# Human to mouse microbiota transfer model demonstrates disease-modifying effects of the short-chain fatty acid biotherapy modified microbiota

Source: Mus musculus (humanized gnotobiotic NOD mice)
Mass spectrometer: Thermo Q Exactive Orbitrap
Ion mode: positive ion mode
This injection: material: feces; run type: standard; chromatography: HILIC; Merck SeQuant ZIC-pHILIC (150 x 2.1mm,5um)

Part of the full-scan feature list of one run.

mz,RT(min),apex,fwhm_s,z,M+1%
273.0762,27.16,2.4e5,7,-,-
191.9993,27.16,2.4e5,7,-,-
136.0219,27.16,2.3e5,24,-,-
275.9317,27.16,2.2e5,9,-,-
182.0818,27.16,2.1e5,8,-,-
183.0406,27.16,1.6e5,8,-,-
230.1753,27.16,1.6e5,11,-,-
486.0197,27.16,1.5e5,9,-,-
294.1815,27.16,1.5e5,8,-,-
140.0821,27.16,1.4e5,10,-,-
269.2115,27.16,1.3e5,10,-,-
212.0512,27.16,1.1e5,13,-,-
269.9768,27.17,6.5e5,7,-,-
352.9088,27.17,2.4e5,7,-,-
128.1185,27.17,2.1e5,8,-,-
132.1022,27.17,1.5e5,13,-,-
270.9760,27.17,1.1e5,5,-,-
396.9166,27.19,3.1e5,8,-,-
293.1748,27.19,1.8e5,11,-,-
469.9389,27.19,1.6e5,6,-,-
158.0816,27.19,1.5e5,9,-,-
357.9740,27.19,1.1e5,4,-,-
318.9392,27.20,4.9e5,7,1,23
391.9608,27.20,4.4e5,7,-,-
233.9682,27.20,1.6e5,9,-,-
346.9822,27.20,1.5e5,4,-,-
317.9427,27.20,1.2e5,7,-,-
123.1170,27.20,1.2e5,7,-,-
116.0820,27.20,1.2e5,13,-,-
195.0657,27.20,1.1e5,26,-,-
276.1615,27.22,6.9e5,12,1,19
312.9872,27.22,3.2e5,7,-,-
373.9487,27.22,1.3e5,4,-,-
237.1848,27.22,1.0e5,5,-,-
174.0013,27.24,1.8e5,7,-,-
115.0868,27.24,1.8e5,12,-,-
295.9730,27.24,1.4e5,7,-,-
191.1797,27.24,1.2e5,5,-,-
196.1337,27.24,1.1e5,18,-,-
125.0962,27.24,1.1e5,7,-,-
